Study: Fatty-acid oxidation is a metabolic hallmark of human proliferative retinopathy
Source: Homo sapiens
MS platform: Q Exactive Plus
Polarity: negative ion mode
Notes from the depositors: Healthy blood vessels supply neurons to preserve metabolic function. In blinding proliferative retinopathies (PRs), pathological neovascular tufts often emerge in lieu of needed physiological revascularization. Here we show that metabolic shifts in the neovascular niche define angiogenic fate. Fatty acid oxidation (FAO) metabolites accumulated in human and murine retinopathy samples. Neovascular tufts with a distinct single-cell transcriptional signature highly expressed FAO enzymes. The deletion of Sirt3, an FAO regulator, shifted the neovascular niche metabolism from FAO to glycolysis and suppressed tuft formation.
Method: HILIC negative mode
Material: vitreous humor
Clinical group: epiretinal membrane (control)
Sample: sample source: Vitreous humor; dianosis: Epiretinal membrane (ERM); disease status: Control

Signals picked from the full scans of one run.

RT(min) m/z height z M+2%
5.09 272.089 2.3e5 - -
5.09 309.083 2.1e5 - -
5.09 406.250 1.5e5 - -
5.09 141.012 6.4e5 - -
5.09 141.003 1.7e5 - -
5.09 330.999 1.6e5 - -
5.09 220.065 4.0e5 - -
5.09 175.037 3.2e5 - -
5.09 207.059 1.7e5 - -
5.09 475.307 1.6e5 - -
5.10 193.036 1.8e5 - -
5.10 391.239 1.6e5 - -
5.10 195.058 1.6e5 - -
5.10 250.109 2.5e5 - -
5.10 365.110 2.3e5 - -
5.10 159.114 2.1e5 - -
5.10 320.998 1.8e5 - -
5.11 177.047 4.8e5 - -
5.11 122.022 2.2e5 - -
5.11 145.098 1.4e5 - -
5.11 120.415 1.5e5 - -
5.12 71.014 3.6e5 - -
5.12 301.096 2.6e5 - -
5.12 299.063 2.1e5 - -
5.12 141.031 1.9e5 - -
5.12 76.970 1.1e6 - -
5.12 212.086 3.8e5 - -
5.12 174.041 3.2e5 - -
5.12 246.981 2.2e5 - -
5.12 202.054 2.1e5 - -
5.12 141.026 1.8e5 - -
5.12 435.276 1.7e5 - -
5.12 285.047 1.8e6 - -
5.12 209.066 8.5e5 - -
5.12 246.995 1.9e5 - -
5.12 141.003 1.6e5 - -
5.12 85.030 1.5e5 - -
5.13 286.047 2.0e5 - -
5.13 334.145 1.9e5 - -
5.13 263.107 1.9e5 - -
5.14 117.001 3.3e5 - -
5.14 451.308 1.8e5 - -
5.14 178.043 1.5e5 - -
5.14 76.970 1.0e6 - -
5.14 168.963 7.3e5 - -
5.14 129.019 5.2e5 - -
5.14 383.121 2.2e5 - -
5.14 271.031 1.6e5 - -
5.14 141.030 1.5e5 - -
5.15 187.973 6.6e5 - -
5.16 163.025 2.1e5 - -
5.17 108.996 1.6e6 - -
5.17 156.013 1.0e6 - -
5.17 487.284 1.5e5 - -
5.17 286.050 1.4e5 - -
5.18 98.972 1.7e6 - -
5.18 179.056 1.6e5 - -
5.18 135.030 6.9e5 - -
5.18 142.999 5.8e5 - -
5.19 165.041 2.1e5 - -
5.19 167.378 1.6e5 - -
5.19 471.261 1.9e5 - -
5.19 141.008 1.6e5 - -
5.20 155.947 4.9e5 - -
5.20 129.019 4.8e5 - -
5.20 175.051 3.8e5 - -
5.20 189.969 1.7e5 - -
5.20 154.999 1.5e5 - -
5.20 158.989 2.5e5 - -
5.20 116.027 1.5e5 - -
5.21 115.004 1.2e6 - -
5.21 488.287 2.8e5 - -
5.22 141.012 6.0e5 - -
5.22 71.014 2.7e5 - -
5.22 195.050 1.3e6 - -
5.22 113.022 1.1e6 - -
5.22 514.303 8.2e5 - -
5.22 156.997 7.6e5 - -
5.22 175.953 5.1e5 - -
5.22 101.024 4.6e5 - -
5.22 212.065 3.5e5 - -
5.22 249.038 2.8e5 - -
5.22 227.076 2.5e5 - -
5.23 255.017 5.7e5 - -
5.23 198.990 2.6e5 - -
5.23 188.970 1.4e6 - -
5.23 176.949 1.1e6 - -
5.23 97.976 3.3e5 - -
5.23 110.992 2.9e5 - -
5.23 235.065 1.8e5 - -
5.23 287.043 5.8e5 - -
5.24 190.966 1.6e5 - -
5.25 129.019 3.9e5 - -
5.25 78.966 3.7e5 - -
5.25 146.046 2.7e5 - -
5.25 254.020 1.9e5 - -
5.26 196.995 8.9e5 - -
5.26 135.030 8.8e5 - -
5.26 119.035 1.9e5 - -
5.26 538.346 1.5e5 - -
5.26 141.012 5.2e5 - -
5.26 174.013 4.7e5 - -
5.27 76.970 1.3e6 - -
5.27 247.041 6.3e5 - -
5.27 468.286 5.4e5 - -
5.27 539.323 2.5e5 - -
5.28 108.996 1.5e6 - -
5.28 119.017 1.2e6 1 -
5.28 141.020 1.2e6 - -
5.28 115.004 7.9e5 - -
5.28 141.028 1.7e5 - -
5.28 214.079 1.6e5 - -
5.29 116.072 2.4e5 - -
5.29 286.046 1.8e5 1 -
5.29 194.979 1.8e5 - -
5.30 71.014 2.0e5 - -
5.30 169.025 1.6e5 - -
5.30 213.075 2.4e5 - -
5.31 581.371 1.9e5 - -
5.31 172.966 1.5e5 - -
5.32 168.019 4.1e5 - -
5.32 189.003 1.6e5 - -
5.33 197.032 5.2e5 - -
5.33 335.050 1.6e5 - -
5.33 141.012 4.8e5 - -
5.33 141.012 4.0e5 - -
5.33 212.089 2.4e5 - -
5.34 156.013 1.2e6 - -
5.34 129.019 3.1e5 - -
5.34 124.015 1.8e5 - -
5.37 416.271 3.9e5 - -
5.37 175.037 3.0e5 - -
5.38 179.056 1.5e5 - -
5.40 214.079 1.7e5 - -
5.40 172.966 1.5e5 - -
5.40 105.019 1.0e6 - -
5.40 191.020 4.1e5 - -
5.40 90.986 2.6e5 - -
5.40 236.093 1.6e5 - -
5.40 195.058 1.5e5 - -
5.40 120.425 1.8e5 - -
5.41 487.284 1.5e5 - -
5.42 299.081 5.9e5 - -
5.43 135.030 6.8e5 - -
5.43 71.014 1.9e5 - -
5.43 108.996 1.5e6 - -
5.43 76.970 1.5e6 - -
5.43 175.036 3.6e5 - -
5.44 119.017 9.8e5 - -
5.44 213.075 2.4e5 - -
5.47 274.060 3.9e5 - -
5.47 172.966 1.5e5 - -
5.47 391.239 1.4e5 - -
5.48 267.036 2.5e5 - -
5.48 199.171 1.6e5 - -
5.49 71.014 1.5e5 - -
5.49 99.006 1.8e6 - -
5.49 414.255 1.5e5 - -
5.51 135.030 7.4e5 - -
5.51 141.012 4.0e5 - -
5.51 463.308 2.3e5 - -
5.51 132.012 1.6e5 - -
5.51 530.298 1.5e5 - -
5.51 540.319 1.9e5 - -
5.51 286.047 1.6e5 1 -
5.53 105.019 9.5e5 - -
5.53 141.012 4.1e5 - -
5.53 129.019 2.9e5 - -
5.53 172.950 1.5e5 - -
5.53 108.996 1.7e6 - -
5.53 76.970 1.5e6 - -
5.53 141.020 1.1e6 - -
5.53 212.065 3.4e5 - -
5.53 459.313 3.0e5 - -
5.53 691.388 1.8e5 1 -
5.54 212.084 3.3e5 - -
5.54 113.022 9.0e5 - -
5.55 515.305 2.5e5 - -
5.57 76.970 1.5e6 - -
5.58 95.980 3.1e5 - -
5.58 141.026 1.7e5 - -
5.58 96.976 1.8e6 - -
5.58 494.321 1.9e5 - -
5.60 141.011 4.1e5 1 -
5.61 105.019 1.1e6 - -
5.61 156.013 1.1e6 1 -
5.63 115.004 2.6e5 - -
5.64 141.020 8.0e5 - -
5.64 141.012 3.2e5 - -
5.64 71.014 1.6e5 - -
5.65 76.970 1.5e6 - -
5.66 113.023 6.4e5 - -
5.66 497.276 2.0e5 - -
5.67 105.019 1.2e6 - -
5.67 141.012 4.3e5 - -
5.67 136.991 2.9e5 - -
5.67 88.012 2.2e5 - -
5.69 434.300 4.0e5 - -
5.69 212.066 3.5e5 - -
5.69 435.276 2.1e5 1 -
